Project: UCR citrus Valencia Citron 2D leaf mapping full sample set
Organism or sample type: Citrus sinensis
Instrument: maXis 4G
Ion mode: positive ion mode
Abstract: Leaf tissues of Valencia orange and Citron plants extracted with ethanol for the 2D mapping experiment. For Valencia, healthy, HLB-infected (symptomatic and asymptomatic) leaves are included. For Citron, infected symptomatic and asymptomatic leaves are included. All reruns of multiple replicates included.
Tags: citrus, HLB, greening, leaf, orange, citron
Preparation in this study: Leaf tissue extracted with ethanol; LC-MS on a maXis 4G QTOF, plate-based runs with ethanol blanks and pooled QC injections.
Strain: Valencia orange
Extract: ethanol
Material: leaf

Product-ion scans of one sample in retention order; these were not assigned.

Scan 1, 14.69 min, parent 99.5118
75.9475 29
79.0001 27
88.0030 785
89.0044 119
96.0083 66
97.0091 999
98.0071 185

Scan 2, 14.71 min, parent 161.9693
84.9600 999
92.9447 110
102.9670 324
114.9558 541
115.9640 227
117.9779 184
119.9551 107
120.9591 160
121.9661 829
123.9638 110
125.9651 157
131.9606 154
132.9664 454
133.9728 471
135.9901 124
139.9684 147
143.9273 104
143.9923 204
144.9840 331
148.9587 321
157.0318 107
161.9687 611

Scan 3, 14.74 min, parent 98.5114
86.0035 51
87.0037 999
88.0041 111
90.9472 51
96.0085 803
97.0083 195

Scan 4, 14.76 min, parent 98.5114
77.9999 44
86.0046 28
87.0033 999
88.0052 99
88.0218 28
96.0086 854
97.0090 171

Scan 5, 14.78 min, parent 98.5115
74.9369 21
77.9967 69
79.0000 32
79.0140 24
86.0057 60
87.0037 991
88.0033 67
88.0256 29
90.9479 38
96.0084 999
96.0402 21
97.0066 172

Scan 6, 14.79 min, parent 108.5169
77.9982 62
86.0043 100
87.0039 999
87.0834 59
90.9523 22
94.0086 21
95.0103 135
96.0085 799
97.0273 70
97.0415 33
97.1224 23
98.0138 70
99.0119 33
100.9341 28
104.0179 46
105.0116 31
106.0341 56

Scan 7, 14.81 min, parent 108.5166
76.9978 22
77.9983 57
85.0105 28
86.0064 133
87.0035 999
96.0087 820
97.0304 82
97.9939 25
98.0139 103
99.9471 65
105.0140 92
106.0324 204

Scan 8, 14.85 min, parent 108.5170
77.9996 83
86.0073 175
87.0037 999
90.9437 42
95.0110 71
96.0085 512
97.0301 27
98.0149 38
99.9457 36
105.0173 26
106.0342 85

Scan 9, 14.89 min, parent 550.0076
115.9591 142
133.9710 104
151.9781 353
166.0257 91
204.9487 79
247.9333 107
248.9143 85
313.8923 88
317.9119 91
321.9327 79
356.6967 85
366.2738 82
449.8804 117
470.9912 98
471.0449 135
496.4752 79
507.1913 98
526.0089 161
526.9902 999
527.4966 240
529.0153 98
537.0366 123
